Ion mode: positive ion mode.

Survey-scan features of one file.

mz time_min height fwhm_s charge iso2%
560.255 2.55 1.0e4 2 3 -
820.900 2.55 8.6e3 2 2 -
507.283 2.55 8.2e3 2 2 -
307.646 2.55 7.9e3 2 - -
130.158 2.55 6.9e3 3 - -
588.778 2.55 6.7e3 2 - -
588.522 2.55 6.3e3 2 - -
344.227 2.56 1.9e4 2 1 -
471.217 2.56 1.1e4 2 2 -
349.184 2.56 5.6e4 2 1 -
327.200 2.56 2.7e4 1 1 -
272.936 2.56 6.2e3 1 - -
481.225 2.57 3.1e4 2 2 -
519.246 2.57 1.1e4 2 - -
547.760 2.57 4.7e4 2 2 -
381.672 2.57 7.9e3 2 - -
378.159 2.58 1.7e4 2 3 -
463.910 2.58 9.8e3 2 3 -
566.733 2.58 7.8e3 2 - -
570.258 2.58 6.5e3 2 2 -
491.751 2.58 3.1e4 2 2 -
340.820 2.58 7.0e3 2 3 -
403.198 2.58 5.6e3 2 - -
443.255 2.59 6.0e3 2 1 -
401.836 2.59 3.7e4 2 3 -
471.596 2.59 1.8e4 2 3 -
602.249 2.59 1.5e4 2 2 -
386.733 2.59 1.3e4 2 2 -
246.170 2.59 8.4e3 2 - -
459.990 2.59 7.3e3 2 - -
345.199 2.59 7.1e3 2 3 -
460.239 2.59 6.9e3 2 - -
719.076 2.59 6.2e3 2 - -
301.631 2.59 5.6e3 2 - -
461.268 2.60 1.1e4 3 2 -
718.926 2.60 5.8e3 2 - -
554.287 2.60 5.8e3 2 - -
456.235 2.60 2.9e4 2 1 -
452.729 2.60 1.5e4 3 2 -
715.640 2.60 1.1e4 2 - -
660.773 2.60 1.1e4 2 - -
770.737 2.60 9.7e3 2 - -
770.567 2.60 7.6e3 2 3 -
679.211 2.60 7.0e3 2 - -
771.065 2.60 6.0e3 2 - -
621.448 2.61 4.3e4 2 - -
709.650 2.61 3.7e4 2 1 -
621.573 2.61 3.5e4 2 - -
710.505 2.61 3.3e4 2 - -
621.195 2.61 3.2e4 2 2 -
993.504 2.61 2.6e4 2 1 -
827.755 2.61 2.4e4 2 - -
993.703 2.61 2.3e4 2 - -
828.756 2.61 2.2e4 2 - -
834.413 2.61 2.0e4 2 - -
993.300 2.61 1.8e4 2 1 -
993.906 2.61 1.7e4 2 - -
715.355 2.61 1.5e4 2 - -
715.498 2.61 1.5e4 2 - -
834.248 2.61 1.4e4 2 3 -
834.748 2.61 1.3e4 2 - -
715.212 2.61 1.2e4 2 - -
621.826 2.61 1.1e4 2 - -
621.071 2.61 1.1e4 2 - -
994.106 2.61 1.1e4 2 - -
660.919 2.61 9.8e3 2 - -
660.629 2.61 7.6e3 2 - -
679.066 2.61 7.5e3 2 - -
993.098 2.61 7.2e3 2 - -
661.058 2.61 6.9e3 2 - -
679.354 2.61 6.2e3 2 - -
695.071 2.61 5.8e3 2 - -
792.077 2.61 5.7e3 2 - -
834.079 2.61 5.5e3 2 1 -
678.925 2.61 5.5e3 2 - -
621.318 2.61 4.0e4 3 - -
448.188 2.61 3.0e4 2 3 -
573.756 2.61 2.2e4 2 2 -
516.288 2.61 1.4e4 2 2 -
460.837 2.61 7.4e3 2 - -
416.542 2.62 2.4e4 2 3 -
395.491 2.62 1.3e4 2 3 -
671.780 2.62 9.1e3 2 2 -
312.659 2.62 8.2e3 2 - -
715.791 2.62 6.8e3 3 - -
616.321 2.62 6.2e3 3 2 -
511.259 2.62 5.9e3 2 - -
397.888 2.62 2.0e4 2 - -
609.278 2.62 2.0e4 2 2 -
624.308 2.62 9.4e3 2 2 -
398.556 2.62 8.0e3 2 - -
419.170 2.62 7.9e3 2 3 -
745.414 2.62 7.0e3 1 - -
383.897 2.63 3.0e4 2 3 -
575.341 2.63 1.8e4 2 2 -
442.589 2.63 1.7e4 2 3 -
637.784 2.63 1.7e4 2 2 -
608.312 2.63 1.2e4 2 2 -
438.176 2.63 8.4e3 2 - -
586.329 2.63 8.4e3 2 2 -
336.246 2.63 8.3e3 2 - -
678.309 2.63 6.2e3 2 - -
476.279 2.63 5.6e3 2 - -
500.600 2.64 2.8e4 2 3 -
750.396 2.64 7.3e3 2 2 -
513.243 2.64 7.0e3 3 3 -
755.365 2.64 6.8e3 2 2 -
477.255 2.64 5.7e3 2 - -
483.940 2.64 3.5e4 2 3 -
725.398 2.64 3.5e4 2 2 -
363.206 2.64 3.2e4 2 2 -
363.455 2.64 2.4e4 1 - -
255.942 2.64 1.2e4 3 - -
758.371 2.64 7.8e3 2 2 -
747.379 2.64 6.4e3 2 - -
744.376 2.64 5.7e3 2 2 -
736.392 2.65 1.1e4 2 2 -
190.089 2.65 7.5e3 2 - -
272.933 2.65 7.3e3 10 - -
494.775 2.65 5.9e3 2 - -
538.946 2.65 1.7e4 2 3 -
255.945 2.65 1.3e4 22 - -
458.256 2.65 8.2e3 3 2 -
414.199 2.65 5.5e3 2 - -
593.909 2.66 6.6e3 2 - -
399.860 2.66 6.4e3 2 - -
599.281 2.66 6.4e3 2 2 -
325.207 2.66 6.1e3 2 3 -
393.209 2.67 4.4e4 2 1 -
519.766 2.67 3.4e4 2 2 -
388.254 2.67 3.1e4 2 1 -
371.228 2.67 1.8e4 3 1 -
359.495 2.67 1.0e4 2 3 -
538.738 2.67 5.7e3 2 - -
386.873 2.67 5.6e3 2 - -
371.224 2.67 1.3e4 2 1 -
496.787 2.67 9.6e3 2 2 -
465.235 2.67 7.7e3 3 - -
471.198 2.68 2.3e4 2 3 -
353.652 2.68 1.0e4 2 - -
353.900 2.68 7.9e3 2 - -
469.009 2.68 6.8e3 2 - -
706.797 2.68 6.7e3 2 2 -
427.188 2.69 1.2e4 2 - -
486.265 2.69 9.7e3 2 3 -
474.256 2.69 9.1e3 2 2 -
468.759 2.69 8.5e3 2 2 -
563.588 2.69 7.5e3 2 3 -
561.593 2.69 6.8e3 2 3 -
286.137 2.69 6.4e3 2 - -
844.875 2.69 6.4e3 2 2 -
537.613 2.69 4.4e4 2 3 -
672.353 2.69 3.7e4 2 2 -
418.204 2.69 2.3e4 2 - -
409.722 2.69 2.2e4 2 2 -
617.361 2.69 2.2e4 2 1 -
833.890 2.69 1.9e4 2 2 -
426.940 2.69 1.8e4 2 2 -
568.913 2.69 1.8e4 2 3 -
413.458 2.69 1.6e4 2 2 -
272.186 2.69 1.6e4 2 - -
413.707 2.69 1.6e4 2 2 -
550.940 2.69 1.5e4 2 3 -
628.836 2.69 1.5e4 2 2 -
578.313 2.69 1.5e4 2 2 -
728.892 2.69 9.5e3 2 2 -
531.610 2.69 9.2e3 2 3 -
825.905 2.69 9.1e3 2 2 -
852.862 2.69 8.9e3 2 2 -
423.194 2.69 7.3e3 2 2 -
409.217 2.69 6.6e3 2 - -
581.561 2.69 6.6e3 2 3 -
422.944 2.69 6.3e3 2 - -
421.446 2.69 5.7e3 2 - -
423.443 2.69 5.5e3 2 - -
575.300 2.70 8.2e3 2 3 -
758.979 2.70 2.4e4 3 - -
373.843 2.70 2.1e4 2 3 -
147.091 2.70 1.2e4 4 - -
560.258 2.70 1.2e4 2 2 -
552.271 2.70 1.0e4 2 - -
215.125 2.70 9.6e3 4 - -
462.573 2.70 6.5e3 2 3 -
777.883 2.71 2.7e4 2 2 -
758.969 2.71 2.7e4 3 - -
759.172 2.71 2.5e4 2 - -
758.775 2.71 2.3e4 2 - -
777.632 2.71 1.7e4 2 2 -
948.460 2.71 1.5e4 4 1 -
759.373 2.71 1.5e4 2 - -
437.867 2.71 1.2e4 2 3 -
948.212 2.71 1.0e4 2 2 -
759.572 2.71 8.6e3 3 - -
758.573 2.71 8.5e3 2 - -
504.586 2.71 7.1e3 4 3 -
766.562 2.71 5.9e3 2 - -
330.204 2.71 5.6e3 2 - -
766.361 2.71 5.5e3 2 - -
573.305 2.72 2.0e4 2 1 -
486.584 2.72 1.3e4 2 - -
465.921 2.72 1.1e4 2 3 -
698.373 2.72 1.0e4 2 2 -
583.902 2.72 1.0e4 2 - -
583.499 2.72 8.4e3 2 - -
486.419 2.72 7.6e3 2 3 -
749.376 2.72 6.7e3 2 2 -
511.506 2.72 6.7e3 2 2 -
486.924 2.72 6.0e3 2 - -
584.102 2.72 5.7e3 2 - -
478.569 2.72 5.6e3 1 3 -
516.309 2.73 1.5e4 2 2 -
583.698 2.73 1.1e4 2 - -
457.786 2.73 9.1e3 2 2 -
511.760 2.73 7.2e3 2 - -
622.798 2.73 2.7e4 2 2 -
491.933 2.73 2.3e4 2 3 -
553.292 2.73 1.2e4 2 1 -
524.610 2.73 8.0e3 2 3 -
578.804 2.73 6.2e3 2 - -
506.268 2.73 6.1e3 3 - -
591.808 2.74 3.3e4 2 2 -
395.545 2.74 1.7e4 2 - -
407.525 2.74 1.5e4 2 3 -
490.781 2.74 9.3e3 2 2 -
737.392 2.74 8.2e3 2 2 -
610.778 2.74 5.9e3 2 - -
670.844 2.74 2.5e4 2 2 -
413.883 2.74 1.8e4 2 3 -
478.239 2.74 1.6e4 2 2 -
620.318 2.74 7.8e3 2 2 -
948.957 2.74 7.3e3 3 - -
637.312 2.74 6.9e3 2 3 -
345.414 2.74 5.7e3 2 - -
460.214 2.75 1.5e4 2 3 -
456.685 2.75 8.4e3 2 - -
272.936 2.75 6.9e3 2 - -
400.586 2.75 6.3e3 2 - -
874.411 2.75 6.1e3 2 - -
431.230 2.75 5.7e3 3 - -
556.632 2.75 5.6e3 2 3 -
432.280 2.75 4.3e4 2 1 -
437.235 2.75 3.5e4 2 1 -
538.783 2.75 1.8e4 2 - -
538.533 2.75 1.7e4 2 2 -
548.292 2.75 1.4e4 2 2 -
415.252 2.75 1.2e4 2 - -
505.233 2.75 7.3e3 3 2 -
599.389 2.76 3.2e4 2 1 7
524.199 2.76 1.6e4 2 2 -
365.866 2.76 1.5e4 2 3 -
300.199 2.76 1.3e4 2 2 -
264.141 2.76 1.1e4 2 - -
349.804 2.76 1.1e4 2 3 -
566.833 2.76 5.8e3 2 2 -
343.539 2.76 1.1e4 2 3 -
418.553 2.76 1.1e4 2 3 -
360.235 2.76 6.3e3 3 - -
627.330 2.76 5.7e3 3 2 -
525.868 2.77 3.5e4 2 - -
526.066 2.77 2.3e4 2 - -
657.087 2.77 1.8e4 3 - -
526.272 2.77 1.4e4 2 - -
656.831 2.77 1.3e4 2 2 -
507.934 2.77 1.1e4 2 3 -
343.128 2.77 1.1e4 2 - -
536.800 2.77 9.7e3 2 - -
381.203 2.77 8.4e3 2 - -
526.468 2.77 7.4e3 2 - -
381.457 2.77 6.7e3 2 - -
596.647 2.77 5.9e3 3 3 -
793.443 2.78 4.6e4 2 1 8
397.430 2.78 2.5e4 2 - -
680.359 2.78 2.5e4 2 1 -
525.671 2.78 2.2e4 2 1 -
356.684 2.78 1.9e4 2 2 -
425.714 2.78 1.7e4 2 2 -
408.211 2.78 8.7e3 2 1 -
815.422 2.78 6.4e3 2 - -
277.802 2.78 3.2e4 3 - -
544.626 2.78 2.4e4 2 3 -
593.329 2.78 1.5e4 2 - -
446.259 2.78 8.4e3 2 - -
511.298 2.78 7.6e3 2 2 -
456.238 2.78 6.8e3 2 - -
663.883 2.79 3.5e4 2 2 -
248.220 2.79 1.9e4 2 - -
455.574 2.79 1.4e4 2 3 -
682.859 2.79 6.1e3 2 2 -
657.834 2.79 1.1e4 2 2 -
272.933 2.80 7.6e3 4 - -
443.601 2.80 2.2e4 3 - -
501.281 2.80 6.4e3 2 - -
462.254 2.81 5.5e4 2 1 -
314.069 2.81 4.5e4 2 1 -
422.733 2.81 1.5e4 2 2 -
447.598 2.81 1.4e4 2 3 -
530.757 2.81 1.3e4 2 2 -
250.605 2.81 1.3e4 2 2 -
292.086 2.81 7.2e3 2 - -
670.890 2.81 7.1e3 2 2 -
689.854 2.81 6.2e3 2 2 -
448.260 2.81 5.9e3 3 - -
255.945 2.82 1.2e4 12 - -
438.254 2.82 1.2e4 2 3 -
866.957 2.82 9.3e3 2 2 -
771.417 2.82 6.2e3 3 - -
398.702 2.82 5.7e3 2 2 -
433.981 2.82 4.3e4 2 2 -
434.237 2.82 4.0e4 2 - -
429.729 2.82 1.8e4 2 2 -
469.259 2.82 1.5e4 3 - -
590.955 2.82 1.3e4 2 3 -
443.469 2.82 1.2e4 2 - -
443.720 2.82 1.2e4 2 - -
434.732 2.82 6.8e3 2 - -
656.868 2.82 6.6e3 2 2 -
772.421 2.82 6.4e3 3 - -
585.630 2.82 6.2e3 2 3 -
300.139 2.83 6.8e3 2 2 -
521.782 2.83 6.7e3 2 2 -
561.326 2.83 1.9e4 2 1 -
643.834 2.83 9.5e3 2 2 -
670.316 2.83 6.5e3 3 2 -
476.307 2.84 3.8e4 2 1 -
747.911 2.84 2.6e4 2 2 -
481.262 2.84 2.6e4 2 - -
511.593 2.84 1.5e4 2 3 -
682.364 2.84 1.1e4 2 2 -
383.948 2.84 8.6e3 2 2 -
384.198 2.84 6.7e3 2 - -
629.638 2.84 5.8e3 2 - -
459.278 2.84 5.7e3 2 - -
482.258 2.84 5.6e3 2 - -
307.483 2.85 3.4e4 3 2 -
451.991 2.85 2.1e4 2 - -
451.744 2.85 2.0e4 2 - -
601.984 2.85 1.8e4 2 3 -
452.239 2.85 9.6e3 2 - -
597.990 2.85 9.2e3 3 - -
308.481 2.85 7.2e3 3 - -
376.560 2.85 6.7e3 2 3 -
299.492 2.85 5.8e3 3 - -
432.001 2.85 1.7e4 3 1 -
500.191 2.87 3.3e4 2 2 -
565.605 2.87 3.0e4 2 3 -
961.423 2.87 2.8e4 2 1 18
479.243 2.87 2.3e4 3 - -
481.218 2.87 2.2e4 2 2 -
454.240 2.87 1.4e4 2 3 -
629.847 2.87 1.1e4 2 2 -
777.860 2.87 1.1e4 3 2 -
554.264 2.87 1.0e4 2 3 -
594.616 2.87 8.9e3 2 3 -
519.167 2.87 6.3e3 2 2 -
595.288 2.87 5.9e3 2 - -
346.447 2.87 5.7e3 2 - -
470.255 2.87 4.9e4 2 - -
478.984 2.87 2.2e4 2 - -
333.799 2.87 2.0e4 3 3 -
638.314 2.87 1.7e4 2 3 -
322.556 2.87 1.4e4 2 - -
937.988 2.87 1.3e4 2 2 -
632.990 2.87 9.9e3 2 3 -
501.605 2.87 9.0e3 2 3 -
492.206 2.87 8.1e3 2 2 -
465.250 2.87 5.9e3 2 - -
536.583 2.88 5.3e4 2 3 -
804.368 2.88 1.8e4 2 2 -
479.493 2.88 1.2e4 2 - -
398.696 2.88 1.1e4 2 2 -
796.379 2.88 1.0e4 2 2 -
412.176 2.88 9.6e3 2 2 -
786.892 2.88 9.4e3 2 - -
403.443 2.88 9.2e3 3 - -
398.941 2.88 8.9e3 2 - -
442.558 2.88 8.3e3 2 - -
412.426 2.88 8.2e3 2 - -
823.336 2.88 7.1e3 2 - -
479.745 2.88 6.3e3 2 - -
565.792 2.88 5.8e3 2 - -
488.728 2.88 5.8e3 2 - -
815.352 2.88 5.6e3 2 2 -
464.998 2.88 5.5e3 2 2 -
521.303 2.89 3.9e4 2 2 -
549.232 2.89 1.2e4 3 3 -
322.358 2.89 1.1e4 3 - -
531.254 2.89 9.0e3 3 3 -
360.186 2.89 8.6e3 3 3 -
575.274 2.89 1.3e4 2 3 -
431.708 2.89 1.1e4 2 - -
843.427 2.89 9.3e3 1 2 -
523.269 2.89 8.0e3 1 2 -
577.551 2.89 5.9e3 2 2 -
656.310 2.90 6.2e3 1 - -
177.953 2.90 5.6e3 69 - -
513.597 2.90 1.6e4 2 3 -
769.888 2.90 9.6e3 2 2 -
445.258 2.90 8.5e3 3 - -
520.331 2.91 2.7e4 2 - -
462.742 2.91 1.2e4 2 2 -
